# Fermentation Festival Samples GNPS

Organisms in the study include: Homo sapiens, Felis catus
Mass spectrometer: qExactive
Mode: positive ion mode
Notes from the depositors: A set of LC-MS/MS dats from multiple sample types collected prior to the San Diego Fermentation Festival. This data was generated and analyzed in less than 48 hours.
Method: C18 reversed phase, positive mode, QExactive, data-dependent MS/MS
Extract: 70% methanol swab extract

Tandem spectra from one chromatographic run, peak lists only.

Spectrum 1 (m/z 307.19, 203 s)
107.0493 : 21; 107.0858 : 14; 109.0651 : 14; 119.0855 : 11; 121.0650 : 11; 123.0804 : 19; 131.0491 : 18; 135.0803 : 15; 137.0959 : 12; 149.0960 : 14; 151.0752 : 12; 159.0803 : 12; 163.1114 : 13; 173.0956 : 15; 187.1116 : 13; 271.1686 : 12; 289.1794 : 27; 307.1878 : 100

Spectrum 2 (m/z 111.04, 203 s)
111.0443 : 27; 111.0806 : 100

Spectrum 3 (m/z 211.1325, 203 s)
101.0600 : 35; 105.0337 : 29; 105.0701 : 44; 107.0857 : 48; 113.0599 : 55; 119.0856 : 35; 125.0961 : 93; 133.1011 : 100; 135.1166 : 42; 147.1166 : 53; 149.0596 : 54; 151.1116 : 23; 153.0907 : 38; 157.1009 : 29; 175.1116 : 59; 175.1477 : 39; 193.1219 : 63; 211.1323 : 26

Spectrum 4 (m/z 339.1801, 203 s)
107.0860 : 32; 109.0651 : 41; 121.1012 : 24; 123.0805 : 35; 125.0963 : 38; 127.1117 : 43; 133.1014 : 26; 135.0801 : 30; 149.0958 : 29; 151.1112 : 24; 153.0908 : 40; 155.1064 : 29; 165.0909 : 28; 167.0703 : 37; 253.0153 : 25; 303.1580 : 32; 303.1948 : 33; 339.1775 : 100

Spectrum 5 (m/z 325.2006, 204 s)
107.0857 : 29; 109.0649 : 39; 119.0857 : 25; 121.0649 : 32; 121.1012 : 27; 123.0807 : 39; 125.0962 : 33; 135.0805 : 33; 137.0961 : 28; 145.1010 : 23; 149.0960 : 27; 163.1116 : 27; 165.0909 : 23; 181.0493 : 33; 271.1688 : 27; 289.1792 : 73; 307.1886 : 44; 325.1982 : 100

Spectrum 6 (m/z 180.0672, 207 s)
105.0338 : 100; 115.0068 : 6; 133.0172 : 21; 151.0277 : 9

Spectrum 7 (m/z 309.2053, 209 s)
107.0858 : 23; 109.0650 : 21; 119.0856 : 16; 121.1014 : 18; 123.0806 : 32; 125.0961 : 25; 127.1118 : 23; 133.1011 : 17; 135.0803 : 16; 145.1010 : 17; 149.0959 : 19; 163.1115 : 31; 205.1221 : 60; 223.1327 : 27; 229.0281 : 17; 273.1843 : 31; 291.1945 : 57; 309.2034 : 100

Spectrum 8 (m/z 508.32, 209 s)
102.0679 : 38; 124.0806 : 15; 131.0853 : 8; 133.0858 : 100; 146.0941 : 6; 153.0907 : 6; 163.0746 : 6; 165.0908 : 6; 167.0702 : 5; 173.0958 : 7; 177.1122 : 21; 191.1062 : 16; 211.1326 : 5; 227.1272 : 17; 245.1374 : 6; 279.1379 : 17; 336.1861 : 6; 455.2321 : 6

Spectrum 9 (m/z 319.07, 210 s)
105.0337 : 12; 220.9920 : 18; 243.0127 : 16; 261.0233 : 100

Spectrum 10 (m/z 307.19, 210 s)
107.0858 : 6; 109.0652 : 5; 119.0856 : 6; 123.0806 : 7; 131.0852 : 4; 135.0803 : 7; 137.0959 : 6; 139.0750 : 5; 145.1009 : 5; 149.0961 : 6; 151.0748 : 5; 163.0746 : 5; 163.1115 : 8; 173.0958 : 4; 191.1065 : 4; 271.1681 : 8; 289.1792 : 16; 307.1870 : 100

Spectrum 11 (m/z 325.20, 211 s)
107.0858 : 49; 109.0650 : 37; 109.1012 : 32; 111.0806 : 31; 119.0857 : 37; 121.0650 : 46; 123.0806 : 42; 125.0960 : 42; 135.0803 : 39; 137.0959 : 45; 139.0752 : 38; 149.0961 : 35; 163.1116 : 52; 261.1842 : 31; 271.1690 : 41; 289.1791 : 100; 307.1897 : 48; 325.1979 : 80

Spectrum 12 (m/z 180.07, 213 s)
105.0337 : 100; 115.0067 : 6; 133.0170 : 15; 151.0275 : 6; 173.0482 : 7

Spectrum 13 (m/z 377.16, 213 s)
105.0337 : 63; 107.0858 : 11; 125.0961 : 32; 143.1064 : 8; 163.0750 : 10; 179.0010 : 7; 191.0586 : 15; 197.0118 : 33; 197.0825 : 48; 206.0877 : 7; 215.0229 : 10; 217.1430 : 25; 249.1003 : 8; 258.1008 : 100; 277.0727 : 7; 289.1310 : 8; 295.0847 : 50; 313.0954 : 11

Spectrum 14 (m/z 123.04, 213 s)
105.0338 : 100

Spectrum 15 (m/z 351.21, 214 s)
101.0600 : 17; 105.0701 : 16; 107.0857 : 21; 109.1014 : 16; 111.0806 : 22; 119.0857 : 17; 121.1012 : 16; 125.0961 : 17; 133.1012 : 17; 135.1167 : 14; 147.1166 : 22; 151.1116 : 14; 161.1323 : 18; 183.1015 : 16; 189.1270 : 13; 209.1169 : 14; 277.2161 : 20; 351.2138 : 100

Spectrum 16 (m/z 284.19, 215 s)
105.0337 : 52; 106.0373 : 19; 163.0751 : 100; 168.1087 : 4; 197.0111 : 7; 220.9921 : 5; 244.0631 : 13; 248.1730 : 5; 249.1480 : 6; 266.1822 : 4

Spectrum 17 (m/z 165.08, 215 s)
105.0338 : 80; 106.0371 : 79; 107.0396 : 97; 116.9664 : 4; 118.9631 : 6; 119.0860 : 5; 137.0961 : 4; 141.9781 : 49; 147.1163 : 5; 165.0806 : 100

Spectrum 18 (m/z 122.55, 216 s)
105.0338 : 100; 116.9660 : 5

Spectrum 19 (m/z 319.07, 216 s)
105.0337 : 14; 220.9921 : 25; 243.0126 : 18; 261.0233 : 100; 275.0388 : 31; 301.0543 : 17

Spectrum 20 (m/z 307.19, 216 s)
107.0858 : 21; 109.0651 : 15; 109.1016 : 10; 119.0857 : 11; 121.1011 : 12; 123.0806 : 20; 135.0805 : 15; 137.0959 : 11; 139.0753 : 15; 145.1009 : 14; 149.0961 : 13; 151.0751 : 11; 163.0750 : 14; 163.1115 : 27; 261.1852 : 12; 271.1689 : 21; 289.1793 : 46; 307.1876 : 100

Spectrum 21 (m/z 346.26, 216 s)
105.0701 : 25; 107.0858 : 59; 109.1014 : 50; 119.0856 : 31; 121.1013 : 29; 125.0962 : 47; 133.1011 : 58; 135.1167 : 30; 147.1166 : 31; 149.0959 : 29; 149.1323 : 66; 155.1064 : 57; 159.1166 : 49; 173.1172 : 83; 177.1271 : 27; 189.1120 : 23; 195.1378 : 85; 275.2000 : 100

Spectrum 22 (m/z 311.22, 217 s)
105.0701 : 28; 107.0857 : 55; 109.1014 : 37; 111.0806 : 27; 119.0856 : 39; 121.1012 : 38; 123.0805 : 27; 125.0961 : 65; 131.0853 : 25; 133.1011 : 51; 145.1010 : 32; 147.1165 : 33; 149.0960 : 29; 159.1165 : 27; 163.1116 : 32; 257.1896 : 27; 275.1999 : 100; 293.2099 : 33

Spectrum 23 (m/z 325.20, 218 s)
107.0857 : 50; 109.0650 : 40; 119.0854 : 37; 121.1011 : 35; 123.0805 : 52; 125.0959 : 44; 133.1010 : 35; 137.0959 : 45; 139.0751 : 39; 145.1008 : 34; 149.0957 : 41; 155.1060 : 36; 163.1112 : 59; 191.1066 : 35; 271.1680 : 42; 289.1787 : 100; 307.1896 : 55; 325.1976 : 48

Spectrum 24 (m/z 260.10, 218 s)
105.0338 : 66; 138.0608 : 12; 147.0664 : 14; 159.0474 : 4; 163.0758 : 4; 182.9946 : 18; 195.0516 : 17; 197.0120 : 6; 199.0798 : 4; 201.0048 : 93; 215.0229 : 6; 218.1179 : 12; 219.0156 : 31; 241.0368 : 5; 260.0974 : 100

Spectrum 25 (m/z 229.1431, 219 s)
109.1014 : 100; 119.0857 : 8; 137.0961 : 6; 155.1064 : 19; 173.1171 : 18; 229.1430 : 29

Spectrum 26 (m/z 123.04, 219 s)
105.0338 : 100

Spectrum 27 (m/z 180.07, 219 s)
105.0338 : 100; 112.9912 : 7; 115.0067 : 5; 131.0016 : 5; 133.0172 : 6; 173.0483 : 12

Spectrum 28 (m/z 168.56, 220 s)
105.0338 : 100; 106.0372 : 5; 112.9912 : 8; 115.0068 : 5; 131.0016 : 7; 133.0170 : 7; 151.0752 : 5

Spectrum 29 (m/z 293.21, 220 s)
105.0701 : 33; 107.0858 : 57; 119.0856 : 48; 121.1013 : 38; 123.0805 : 37; 125.0598 : 33; 125.0962 : 41; 133.1012 : 39; 137.0960 : 39; 145.1011 : 36; 147.1167 : 45; 149.0960 : 67; 151.1116 : 67; 159.1167 : 37; 163.1115 : 40; 177.1273 : 35; 275.2001 : 100; 293.2106 : 88

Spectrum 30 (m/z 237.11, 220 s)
105.0338 : 100; 115.0755 : 20; 163.0751 : 61

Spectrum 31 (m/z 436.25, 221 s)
111.0792 : 14; 125.0961 : 33; 129.0894 : 4; 139.0754 : 5; 149.0596 : 5; 153.0911 : 4; 157.0857 : 27; 171.1012 : 16; 175.0963 : 43; 189.1119 : 56; 213.1118 : 83; 227.1274 : 100; 231.1224 : 59; 245.1379 : 65; 320.1548 : 8; 383.2056 : 32; 401.2162 : 54; 418.2671 : 5

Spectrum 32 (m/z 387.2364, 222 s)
107.0858 : 30; 109.1013 : 5; 111.0807 : 6; 121.1013 : 4; 125.0961 : 100; 135.0804 : 9; 137.0595 : 8; 143.1065 : 8; 153.0907 : 13; 165.1271 : 5; 167.0700 : 6; 171.1013 : 15; 181.1224 : 6; 189.1119 : 46; 199.1328 : 4; 227.1271 : 8; 333.2406 : 5; 387.2321 : 10

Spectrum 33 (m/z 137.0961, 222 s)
107.0861 : 10; 109.0650 : 17; 109.1014 : 70; 119.0855 : 16; 122.0364 : 10; 137.0960 : 100

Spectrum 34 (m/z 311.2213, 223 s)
105.0701 : 28; 107.0857 : 73; 109.1014 : 39; 111.0807 : 36; 119.0855 : 28; 121.1012 : 41; 123.0804 : 34; 125.0961 : 100; 133.1011 : 45; 147.1166 : 29; 149.0959 : 39; 151.1116 : 36; 161.0960 : 33; 163.1115 : 30; 165.1273 : 29; 189.1118 : 30; 275.2002 : 83; 293.2104 : 58

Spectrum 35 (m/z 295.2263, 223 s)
105.0702 : 35; 107.0858 : 54; 109.1014 : 41; 111.0807 : 38; 119.0857 : 34; 121.1013 : 43; 125.0962 : 65; 133.1011 : 49; 135.1168 : 36; 147.1166 : 44; 149.1324 : 32; 151.1116 : 58; 161.1321 : 30; 163.1115 : 27; 165.1273 : 33; 179.1428 : 23; 277.2156 : 100; 295.2246 : 24

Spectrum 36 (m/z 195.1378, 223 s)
105.0700 : 17; 107.0858 : 57; 109.1014 : 14; 111.0807 : 17; 117.0700 : 32; 119.0856 : 14; 121.0647 : 14; 121.1012 : 30; 131.0855 : 31; 133.1011 : 83; 135.0805 : 15; 135.1167 : 100; 149.1323 : 77; 151.1117 : 14; 159.1167 : 60; 177.1272 : 46; 177.1633 : 10; 195.1377 : 91

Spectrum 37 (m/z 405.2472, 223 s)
107.0858 : 21; 125.0961 : 100; 135.0805 : 8; 143.1065 : 14; 153.0909 : 14; 171.1014 : 25; 189.1119 : 92; 199.1323 : 5; 217.1431 : 47; 227.1274 : 40; 245.1380 : 45; 369.2274 : 14; 387.2382 : 23

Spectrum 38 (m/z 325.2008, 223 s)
107.0858 : 60; 109.0650 : 35; 109.1014 : 42; 119.0856 : 42; 121.1012 : 35; 123.0805 : 54; 125.0961 : 72; 133.1011 : 46; 135.0804 : 42; 137.0959 : 43; 149.0598 : 49; 149.0959 : 49; 153.0910 : 37; 163.1115 : 47; 209.1171 : 50; 289.1792 : 100; 307.1885 : 57; 325.1995 : 89

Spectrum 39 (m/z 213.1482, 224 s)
105.0701 : 10; 107.0858 : 68; 109.1012 : 8; 111.0807 : 23; 113.0596 : 8; 117.0700 : 27; 121.0652 : 9; 121.1012 : 35; 123.1168 : 14; 131.0855 : 24; 133.1011 : 49; 135.0802 : 8; 135.1167 : 53; 149.1323 : 100; 159.1167 : 47; 167.1425 : 7; 177.1274 : 20; 195.1377 : 22

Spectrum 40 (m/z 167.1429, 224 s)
107.0858 : 21; 109.0651 : 3; 109.1015 : 4; 111.0807 : 13; 121.1012 : 13; 125.0962 : 4; 149.0231 : 7; 149.0963 : 5; 149.1323 : 76; 167.1429 : 100

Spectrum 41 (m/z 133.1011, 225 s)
105.0702 : 71; 131.0857 : 6; 133.1011 : 100

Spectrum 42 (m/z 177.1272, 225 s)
105.0702 : 6; 107.0857 : 8; 117.0700 : 10; 119.0854 : 3; 121.1011 : 6; 131.0854 : 12; 133.1010 : 23; 135.0803 : 5; 135.1168 : 8; 149.0228 : 4; 149.0960 : 2; 149.1322 : 16; 159.1165 : 40; 177.1271 : 100

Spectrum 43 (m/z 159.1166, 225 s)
105.0701 : 7; 115.0543 : 1; 117.0700 : 28; 128.9507 : 3; 131.0855 : 31; 135.9453 : 2; 144.0929 : 1; 157.1011 : 2; 159.1167 : 100

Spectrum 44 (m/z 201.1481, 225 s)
103.0759 : 10; 109.1014 : 32; 114.0550 : 4; 127.1118 : 59; 145.1012 : 4; 145.1222 : 35; 159.1161 : 5; 201.1480 : 100

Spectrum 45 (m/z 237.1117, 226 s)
105.0338 : 69; 115.0755 : 100; 163.0751 : 39

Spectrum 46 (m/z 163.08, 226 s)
105.0338 : 100; 116.9663 : 9; 139.9820 : 61

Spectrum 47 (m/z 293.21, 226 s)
105.0701 : 30; 107.0858 : 47; 109.1014 : 39; 119.0856 : 45; 121.1013 : 31; 123.0805 : 40; 125.0961 : 32; 133.1012 : 35; 137.0960 : 37; 145.1012 : 34; 147.1165 : 38; 149.0959 : 62; 151.1116 : 96; 159.1167 : 30; 163.1115 : 43; 177.1271 : 33; 275.1997 : 97; 293.2106 : 100

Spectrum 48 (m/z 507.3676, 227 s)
105.0702 : 36; 107.0858 : 45; 109.1013 : 30; 119.0856 : 38; 121.1012 : 52; 125.0962 : 35; 133.1011 : 40; 135.1166 : 40; 139.1116 : 35; 145.1010 : 29; 147.1166 : 60; 151.1115 : 38; 161.1322 : 33; 177.1271 : 29; 277.2158 : 100; 295.2265 : 46; 471.3461 : 33; 489.3553 : 34

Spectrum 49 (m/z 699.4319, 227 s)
269.1054 : 9; 333.1728 : 5; 351.1834 : 10; 369.1942 : 100; 387.2047 : 48

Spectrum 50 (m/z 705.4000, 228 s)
253.0545 : 22; 257.0645 : 9; 261.1073 : 10; 275.0752 : 22; 279.0701 : 38; 293.0858 : 29; 339.1430 : 33; 357.1544 : 48; 357.2019 : 9; 375.1657 : 100; 375.2124 : 19; 393.1524 : 21; 411.1638 : 27; 429.1746 : 18; 433.1844 : 22; 451.1952 : 19; 515.2629 : 17; 533.2739 : 10

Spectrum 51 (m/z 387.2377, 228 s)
107.0858 : 27; 109.1016 : 5; 125.0961 : 100; 135.0803 : 7; 143.1066 : 8; 153.0909 : 11; 171.1013 : 21; 189.1119 : 43; 227.1275 : 10; 387.2396 : 6

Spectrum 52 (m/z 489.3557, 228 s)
105.0700 : 25; 107.0858 : 35; 109.1014 : 28; 119.0858 : 28; 121.1012 : 33; 125.0960 : 53; 131.0854 : 27; 133.1011 : 27; 135.1168 : 22; 145.1008 : 32; 147.1165 : 20; 151.1114 : 53; 163.1116 : 26; 189.1115 : 20; 435.3246 : 27; 453.3353 : 58; 471.3456 : 100; 489.3579 : 45

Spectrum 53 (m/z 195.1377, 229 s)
105.0702 : 17; 107.0858 : 54; 109.0648 : 6; 109.1014 : 8; 111.0805 : 17; 117.0702 : 32; 121.0650 : 16; 121.1014 : 27; 123.1168 : 10; 131.0855 : 35; 133.1012 : 97; 135.0804 : 10; 135.1167 : 100; 149.1323 : 81; 151.1114 : 12; 159.1167 : 67; 177.1272 : 45; 195.1378 : 91

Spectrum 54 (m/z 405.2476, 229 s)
107.0857 : 20; 125.0961 : 100; 135.0805 : 6; 143.1066 : 15; 153.0909 : 12; 171.1014 : 33; 189.1119 : 81; 199.1322 : 6; 217.1431 : 34; 227.1273 : 45; 245.1379 : 39; 369.2273 : 14; 387.2369 : 31

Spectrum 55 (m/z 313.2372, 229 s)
107.0858 : 66; 109.1014 : 98; 111.0806 : 34; 119.0856 : 39; 121.1013 : 58; 123.0805 : 32; 125.0961 : 54; 133.1011 : 46; 135.1167 : 48; 137.0959 : 42; 139.1116 : 58; 147.1166 : 46; 149.1323 : 50; 151.1116 : 40; 155.1063 : 34; 161.1323 : 30; 173.1171 : 30; 277.2156 : 100

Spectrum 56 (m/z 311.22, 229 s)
105.0702 : 32; 107.0857 : 68; 109.1014 : 48; 111.0807 : 31; 119.0855 : 39; 121.1013 : 56; 123.0805 : 58; 125.0961 : 79; 131.0855 : 33; 133.1011 : 53; 137.0959 : 39; 139.1116 : 33; 149.0960 : 43; 151.1113 : 37; 155.1064 : 30; 163.1115 : 38; 275.2000 : 100; 293.2104 : 90

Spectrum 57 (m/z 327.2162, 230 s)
105.0702 : 22; 107.0858 : 46; 109.1014 : 30; 111.0807 : 27; 119.0856 : 27; 121.1012 : 37; 123.0805 : 71; 125.0961 : 100; 133.1011 : 25; 137.0958 : 23; 139.1116 : 23; 153.0909 : 28; 163.0750 : 27; 163.1116 : 25; 189.1119 : 40; 193.1222 : 26; 273.1843 : 60; 291.1951 : 75

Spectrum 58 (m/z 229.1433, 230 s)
109.1014 : 100; 111.0807 : 4; 119.0856 : 9; 137.0961 : 7; 155.0701 : 8; 155.1064 : 14; 173.1170 : 25; 212.0648 : 5; 229.1426 : 35

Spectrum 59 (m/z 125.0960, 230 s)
105.0701 : 2; 107.0494 : 2; 107.0858 : 53; 125.0962 : 100

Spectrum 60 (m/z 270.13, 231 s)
176.1431 : 45; 184.0521 : 9; 194.0725 : 5; 212.0833 : 56; 252.1144 : 100

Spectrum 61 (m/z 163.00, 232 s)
105.0337 : 39; 116.9663 : 20; 139.9819 : 100

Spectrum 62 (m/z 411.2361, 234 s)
107.0858 : 11; 109.0652 : 10; 109.1016 : 10; 111.0805 : 7; 119.0857 : 7; 121.1013 : 7; 123.0804 : 11; 125.0961 : 15; 127.1116 : 9; 149.0959 : 10; 155.1062 : 8; 163.1112 : 10; 165.0903 : 7; 183.1015 : 6; 205.1219 : 10; 209.1157 : 7; 223.1318 : 10; 411.2345 : 100

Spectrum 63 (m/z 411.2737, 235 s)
107.0857 : 94; 109.0651 : 69; 109.1013 : 73; 119.0854 : 55; 121.1015 : 63; 123.0804 : 94; 125.0961 : 100; 127.1120 : 73; 133.1008 : 52; 149.0958 : 59; 151.0755 : 58; 155.1067 : 81; 163.1114 : 86; 165.0907 : 55; 205.1219 : 64; 209.1163 : 54; 223.1309 : 56; 375.2139 : 78

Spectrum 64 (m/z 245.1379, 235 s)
107.0857 : 17; 109.1015 : 4; 125.0961 : 100; 135.0802 : 9; 143.1066 : 6; 153.0909 : 8; 171.1013 : 20; 189.1118 : 65; 227.1271 : 11; 245.1371 : 40

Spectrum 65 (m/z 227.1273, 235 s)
107.0858 : 12; 109.1014 : 12; 111.0806 : 4; 121.1012 : 3; 123.0804 : 4; 125.0961 : 51; 133.1006 : 2; 135.0804 : 7; 143.1064 : 3; 151.1116 : 18; 153.0907 : 6; 171.1014 : 9; 189.1119 : 28; 191.1432 : 3; 209.1171 : 3; 209.1534 : 6; 227.1274 : 100

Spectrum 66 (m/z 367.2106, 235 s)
107.0857 : 11; 109.0651 : 5; 109.1013 : 9; 119.0857 : 7; 123.0804 : 8; 125.0961 : 8; 133.1011 : 9; 137.0959 : 8; 149.0959 : 8; 151.1116 : 11; 155.1065 : 9; 163.1116 : 7; 177.1268 : 7; 205.1221 : 10; 275.2001 : 21; 331.1895 : 6; 349.1992 : 12; 367.2085 : 100

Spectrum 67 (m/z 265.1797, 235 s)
107.0860 : 45; 109.1014 : 59; 119.0855 : 38; 121.1012 : 64; 123.0806 : 46; 135.0807 : 33; 135.1167 : 32; 137.0959 : 65; 139.0751 : 95; 145.1013 : 37; 149.0959 : 47; 153.0907 : 68; 163.1115 : 41; 201.1635 : 33; 219.1738 : 45; 247.1310 : 33; 247.1689 : 66; 265.1785 : 100

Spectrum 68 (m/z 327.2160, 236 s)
107.0857 : 54; 109.1013 : 39; 111.0808 : 26; 119.0856 : 25; 121.1012 : 32; 123.0805 : 35; 125.0961 : 78; 133.1011 : 26; 135.0804 : 28; 137.0597 : 29; 149.0958 : 24; 153.0906 : 26; 155.1062 : 38; 163.1114 : 30; 193.1219 : 29; 263.1995 : 24; 273.1844 : 41; 291.1947 : 100

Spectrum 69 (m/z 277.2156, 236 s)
105.0700 : 23; 107.0857 : 52; 109.1014 : 25; 119.0857 : 25; 121.1013 : 55; 125.0959 : 17; 133.1011 : 28; 135.1167 : 66; 145.1010 : 15; 147.1165 : 29; 149.1324 : 43; 161.1324 : 17; 163.1118 : 19; 163.1481 : 15; 171.1165 : 15; 221.1537 : 13; 259.2047 : 20; 277.2156 : 100

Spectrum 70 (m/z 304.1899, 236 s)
107.0858 : 8; 111.1168 : 16; 160.0753 : 23; 175.0155 : 5; 217.0737 : 11; 223.1688 : 8; 251.1628 : 5; 286.1796 : 100; 304.1909 : 32

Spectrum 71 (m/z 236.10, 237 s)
107.0858 : 33; 125.0961 : 90; 135.0802 : 5; 149.0121 : 4; 151.0513 : 4; 160.0564 : 9; 171.0326 : 9; 171.1015 : 4; 189.0434 : 9; 189.1117 : 25; 209.0476 : 9; 213.0205 : 8; 213.0794 : 8; 218.1987 : 4; 227.0586 : 100; 227.1282 : 8; 231.0540 : 9; 236.0984 : 15

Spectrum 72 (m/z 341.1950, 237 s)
105.0336 : 19; 107.0857 : 27; 109.1013 : 18; 121.1014 : 15; 123.0804 : 20; 125.0961 : 22; 137.0956 : 15; 149.0596 : 70; 149.0958 : 14; 153.0909 : 36; 163.1112 : 15; 207.1012 : 26; 259.1684 : 17; 263.1638 : 23; 281.1732 : 16; 287.1636 : 24; 305.1740 : 100; 323.1846 : 14

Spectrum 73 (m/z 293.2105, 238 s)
105.0702 : 12; 107.0858 : 14; 109.1014 : 13; 119.0856 : 12; 121.1013 : 11; 123.0806 : 11; 133.1011 : 10; 145.1012 : 14; 147.1168 : 10; 149.0960 : 16; 151.1116 : 53; 159.1168 : 10; 163.1115 : 25; 165.1272 : 13; 177.1271 : 11; 223.1326 : 15; 275.2001 : 27; 293.2103 : 100

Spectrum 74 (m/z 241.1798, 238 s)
107.0858 : 75; 109.1016 : 4; 121.1014 : 10; 125.0961 : 100; 139.1118 : 5; 143.1064 : 18; 181.1225 : 4; 194.9428 : 6; 223.1327 : 4; 223.1688 : 4
